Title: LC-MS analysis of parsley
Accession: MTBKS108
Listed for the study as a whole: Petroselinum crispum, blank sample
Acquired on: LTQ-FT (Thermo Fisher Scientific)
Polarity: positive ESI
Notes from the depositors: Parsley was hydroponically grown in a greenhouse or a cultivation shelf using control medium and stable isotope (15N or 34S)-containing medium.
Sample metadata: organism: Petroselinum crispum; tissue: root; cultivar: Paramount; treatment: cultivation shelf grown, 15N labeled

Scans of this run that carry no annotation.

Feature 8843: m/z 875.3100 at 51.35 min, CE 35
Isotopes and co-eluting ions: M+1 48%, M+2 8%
intense: 564.7738	565.5053	713.2882	745.4084	856.8083	857.6115
moderate: 695.3453	727.8566	744.2746	831.5773

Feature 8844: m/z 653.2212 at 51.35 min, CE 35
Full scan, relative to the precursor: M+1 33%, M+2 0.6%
intense: 271.0995	272.0980	273.1174	295.1186	311.2627	313.2195	323.1801	325.2969	521.1946	623.1779

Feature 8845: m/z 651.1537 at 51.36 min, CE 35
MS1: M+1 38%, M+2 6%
intense: 271.0923	519.1817
moderate: 433.1102
faint: 475.2354	565.2408

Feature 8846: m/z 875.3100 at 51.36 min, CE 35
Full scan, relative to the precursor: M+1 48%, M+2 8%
intense: 565.3323	566.3397	728.5273	745.3401	746.3635	832.3688	857.5187	858.5966
moderate: 567.4050	800.3662

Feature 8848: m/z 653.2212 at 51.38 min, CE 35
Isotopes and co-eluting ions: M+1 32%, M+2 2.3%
intense: 271.0900	272.1732	519.2451	520.1988	521.2619
moderate: 273.1520	313.1359	323.2043	623.2587	635.4267

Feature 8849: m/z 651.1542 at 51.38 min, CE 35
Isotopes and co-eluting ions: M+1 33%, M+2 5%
intense: 271.1030	519.2650
moderate: 433.2357	565.1622
faint: 403.3746	475.2725

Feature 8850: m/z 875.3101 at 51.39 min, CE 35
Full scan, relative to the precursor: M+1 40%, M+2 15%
intense: 565.4017	713.4428	727.4735	745.3850	856.3981	857.5396
moderate: 385.3026	564.4286	744.3886	799.2753

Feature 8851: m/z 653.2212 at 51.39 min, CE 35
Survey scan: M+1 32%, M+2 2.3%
intense: 271.0565	272.0995	273.1765	295.2325	311.1179	313.0889	323.2688	521.2139	623.2653	635.2759

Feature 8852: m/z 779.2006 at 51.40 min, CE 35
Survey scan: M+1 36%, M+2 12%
intense: 271.0873	519.1503
moderate: 531.2236
faint: 433.2255	513.0392	520.2353	746.3208	760.4449	761.2981

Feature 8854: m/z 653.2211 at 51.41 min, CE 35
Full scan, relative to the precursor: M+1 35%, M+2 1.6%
intense: 271.1201	272.1324	519.3813	520.2017
moderate: 273.1555	313.0979	323.2593	521.1718	566.1995	623.1373

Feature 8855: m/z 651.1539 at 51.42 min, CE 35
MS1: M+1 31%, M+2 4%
intense: 271.0938	519.1999
moderate: 433.1455	565.2539
faint: 403.2144	475.1821

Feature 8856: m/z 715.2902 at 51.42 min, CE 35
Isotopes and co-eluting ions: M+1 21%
intense: 554.2639	555.4077	567.3991	671.3528	697.4711
moderate: 523.5409	639.5486	653.5538	679.2925	696.2978

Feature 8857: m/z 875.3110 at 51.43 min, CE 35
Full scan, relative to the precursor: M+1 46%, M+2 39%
intense: 564.6799	565.4114	713.3793	745.4378	857.4556
moderate: 599.3701	727.5715	744.6261	799.5023	856.6207

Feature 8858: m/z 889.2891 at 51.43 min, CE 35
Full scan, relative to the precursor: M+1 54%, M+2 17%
intense: 301.0877	429.2126	541.5050	559.2928	631.4051	693.3251	708.7918	740.7065	845.2208	849.9246

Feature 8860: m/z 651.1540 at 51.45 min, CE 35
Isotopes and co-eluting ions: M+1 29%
intense: 271.0829	519.1978
moderate: 433.1899
faint: 403.2795	475.2647	565.3616

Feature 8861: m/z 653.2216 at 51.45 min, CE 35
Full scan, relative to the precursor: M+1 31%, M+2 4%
intense: 271.0962	272.0795	519.3155	520.2403	521.2650
moderate: 273.1999	323.1116	434.1711	566.2006	634.4266

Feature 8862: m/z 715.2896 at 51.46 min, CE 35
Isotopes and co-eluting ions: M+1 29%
intense: 555.4340	639.5016	653.4819	671.5520	697.4072
moderate: 554.4067	567.5471	670.8901	679.5334	696.5805

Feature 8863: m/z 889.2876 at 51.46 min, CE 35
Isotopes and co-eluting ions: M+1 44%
intense: 509.3286	550.0984	684.5552	705.3542	727.3167	810.3334	813.4526	845.5298	870.4117	871.4312

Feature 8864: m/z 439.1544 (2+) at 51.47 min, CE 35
intense: 311.1202	365.1804	374.0569	401.3056	430.2954	567.3146
moderate: 400.5128	417.3602	419.2926	429.4582

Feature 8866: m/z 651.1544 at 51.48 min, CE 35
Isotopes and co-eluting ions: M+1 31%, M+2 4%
intense: 271.0906	519.1973
moderate: 433.2122	565.2248
faint: 403.1660	475.2792

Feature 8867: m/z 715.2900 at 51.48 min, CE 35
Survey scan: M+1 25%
intense: 554.4225	555.4555	567.3785	639.2198	653.4891	671.4568	696.7919	697.4511
moderate: 523.6007	679.5566

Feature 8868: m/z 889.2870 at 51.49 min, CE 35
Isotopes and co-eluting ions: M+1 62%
intense: 356.3144	609.4569	706.3528	758.8278	777.4371	814.6461	822.3635	852.3870	870.5216	871.5502

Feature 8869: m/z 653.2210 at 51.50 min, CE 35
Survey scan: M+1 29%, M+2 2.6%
intense: 271.1471	272.0895	519.2940	520.2368
moderate: 273.0988	323.2508	434.1060	521.2685	566.3282
faint: 313.0605

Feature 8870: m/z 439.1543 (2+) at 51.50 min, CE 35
intense: 311.1437	365.1217	374.0683	401.2585	430.3451	567.2903
moderate: 400.5100	417.1873	419.2761	429.6975

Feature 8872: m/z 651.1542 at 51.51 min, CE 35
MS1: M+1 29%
intense: 271.1005	519.2048
moderate: 433.2486	565.2201
faint: 403.2097	475.2252

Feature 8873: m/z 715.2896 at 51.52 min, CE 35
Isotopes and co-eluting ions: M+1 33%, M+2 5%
intense: 523.3549	555.4274	653.4842	671.4064	696.5806	697.3759
moderate: 554.5590	639.5188	670.4542	679.5326

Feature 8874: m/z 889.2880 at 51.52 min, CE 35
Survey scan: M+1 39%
intense: 301.1235	356.8720	371.1498	621.6565	673.4024	707.3490	802.5346	870.8939	871.6008	879.7436

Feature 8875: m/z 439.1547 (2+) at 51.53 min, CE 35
intense: 311.1232	365.1428	374.2239	401.2024	430.0474	567.3478
moderate: 365.7821	373.6147	400.5016	417.3875

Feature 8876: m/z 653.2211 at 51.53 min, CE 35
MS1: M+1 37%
intense: 271.1547	272.0736	519.1674	520.1978	521.2367
moderate: 273.1774	434.2061	566.0402
faint: 341.2346	634.3494

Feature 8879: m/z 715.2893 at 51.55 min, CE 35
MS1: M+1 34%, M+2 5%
intense: 555.3410	653.4454	671.4634	697.4601
moderate: 523.4091	567.2939	652.6542	670.5953	679.2984	696.3592

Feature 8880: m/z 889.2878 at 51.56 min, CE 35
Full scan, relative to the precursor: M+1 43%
intense: 301.2250	322.2092	769.5004	803.5610	840.4090	844.8270	845.6364	860.6640	870.4467	871.2375

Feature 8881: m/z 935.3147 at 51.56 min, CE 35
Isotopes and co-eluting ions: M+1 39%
intense: 271.1509	433.2241	727.1744	889.4845
moderate: 691.4208	709.4778	773.2397	853.3558	888.8789	916.5198

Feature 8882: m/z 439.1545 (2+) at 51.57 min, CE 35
intense: 311.1308	365.1111	374.0685	400.7368	567.2039
moderate: 401.3896	417.1718	419.2840	429.6784	430.4324

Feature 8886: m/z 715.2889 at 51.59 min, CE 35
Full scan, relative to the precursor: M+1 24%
intense: 555.4464	653.4245	671.4998	696.6780	697.4003
moderate: 523.4487	639.5679	652.6216	670.5530	679.3782

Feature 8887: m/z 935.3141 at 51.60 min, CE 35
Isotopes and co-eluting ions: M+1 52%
intense: 271.1089	433.2133	727.4532	773.2246	889.3889	916.3461	917.4778
moderate: 439.3519	691.3892	709.3030

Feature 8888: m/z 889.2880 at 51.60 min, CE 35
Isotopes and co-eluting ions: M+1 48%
intense: 271.1162	621.2526	784.4669	790.7053	807.3142	824.1245	844.2287	870.3744	871.4808	873.1169

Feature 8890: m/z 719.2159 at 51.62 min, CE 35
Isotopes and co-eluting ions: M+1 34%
intense: 271.1273	433.1857
moderate: 557.2393
faint: 700.5005

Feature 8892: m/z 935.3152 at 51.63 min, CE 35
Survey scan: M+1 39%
intense: 271.1044	433.1702	726.9764	889.3904
moderate: 415.1694	583.3612	727.6284	773.4788	871.1385	923.3891

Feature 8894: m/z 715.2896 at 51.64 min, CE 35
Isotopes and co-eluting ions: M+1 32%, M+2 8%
intense: 523.4158	653.5096	671.3876	696.5092	697.4085
moderate: 555.3562	621.3154	639.5320	652.8350	670.6710

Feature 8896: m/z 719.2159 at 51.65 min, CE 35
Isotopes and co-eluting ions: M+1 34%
intense: 271.1167	433.2003
moderate: 557.2849
faint: 700.4568

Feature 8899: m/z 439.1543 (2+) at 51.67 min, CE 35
intense: 311.1887	365.1300	374.2984	401.3225	417.1865	430.3252	567.3652
moderate: 400.4954	429.5009	566.7170

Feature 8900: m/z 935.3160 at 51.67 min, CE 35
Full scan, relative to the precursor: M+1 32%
intense: 271.1571	433.1572	727.3790	889.3591
moderate: 313.1338	709.4958	773.4305	871.4253	915.9489	917.2568

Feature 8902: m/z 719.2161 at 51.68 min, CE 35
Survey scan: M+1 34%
intense: 271.0786	433.1533
moderate: 557.2878
faint: 700.4401

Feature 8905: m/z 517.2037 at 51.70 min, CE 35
intense: 205.0553
moderate: 206.0875	336.7186	341.3100	481.3077	498.4139	499.4232
faint: 365.4333	473.4420	487.3526

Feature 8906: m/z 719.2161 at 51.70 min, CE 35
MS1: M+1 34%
intense: 271.1020	433.1526
moderate: 272.1401	434.0911	557.2686
faint: 701.3025

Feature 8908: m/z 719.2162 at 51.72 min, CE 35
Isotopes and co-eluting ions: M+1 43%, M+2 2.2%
intense: 271.1199	433.1536
moderate: 557.3306

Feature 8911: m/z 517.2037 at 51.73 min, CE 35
intense: 205.0629	499.1843
moderate: 206.1733	336.8011	341.3441	366.6542	498.1824
faint: 258.7787	335.8727	395.1862

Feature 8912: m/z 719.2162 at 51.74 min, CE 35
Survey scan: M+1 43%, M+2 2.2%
intense: 271.1154	433.1164
moderate: 272.1926	434.2275	557.3363
faint: 701.2907

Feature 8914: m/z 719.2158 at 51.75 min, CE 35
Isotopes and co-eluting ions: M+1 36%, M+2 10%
intense: 271.1016	433.1216
moderate: 557.2971
faint: 700.3712	701.4271

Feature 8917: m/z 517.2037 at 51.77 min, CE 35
intense: 205.0686	499.3594
moderate: 206.1789	336.2546	336.9587	377.2715	481.1668	498.4911
faint: 365.9595	366.7164

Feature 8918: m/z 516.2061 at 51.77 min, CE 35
intense: 205.1458
moderate: 474.1951	497.3746	498.4260
faint: 361.1411	362.3440	365.9863	480.5236	484.2917	506.7758

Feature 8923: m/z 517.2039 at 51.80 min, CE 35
intense: 205.1416
moderate: 206.1575	336.6592	498.2587	499.3400
faint: 187.1245	365.9479	377.2736	470.9062	507.9291

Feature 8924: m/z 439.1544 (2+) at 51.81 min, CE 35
intense: 311.1846	365.1200	374.3532	401.1251	417.1211	429.6037	430.2845	567.3520
moderate: 365.7603	373.6272

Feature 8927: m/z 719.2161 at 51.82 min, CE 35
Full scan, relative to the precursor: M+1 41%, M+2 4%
intense: 271.1102	433.1531
moderate: 557.2700
faint: 700.4415	701.5092

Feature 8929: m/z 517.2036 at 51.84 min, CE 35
intense: 205.1007	498.8567	499.5062
moderate: 206.1303	341.2763	365.9106	387.2785	395.4148	475.0605	485.3533

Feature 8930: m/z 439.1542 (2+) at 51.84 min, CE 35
intense: 311.1908	365.1597	374.0959	401.2533	417.1394	430.1304
moderate: 356.1563	379.2220	400.4358	567.3970

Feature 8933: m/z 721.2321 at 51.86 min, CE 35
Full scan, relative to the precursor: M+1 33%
intense: 271.0858	433.1008
moderate: 272.1369	434.2097	559.2780

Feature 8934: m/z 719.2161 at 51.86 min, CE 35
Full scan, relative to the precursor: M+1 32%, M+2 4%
intense: 271.1359	433.1534
moderate: 557.2452	700.3557

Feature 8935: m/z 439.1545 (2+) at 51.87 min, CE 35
intense: 311.0960	365.1210	374.1175	401.0672	417.2204	429.6539	430.2582	567.3345
moderate: 419.2812	549.2206

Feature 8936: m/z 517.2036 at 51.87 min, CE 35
intense: 205.0952	499.3801
moderate: 343.3774	367.2446	395.0701	434.5063	472.0844	475.2541	481.1309	498.2536
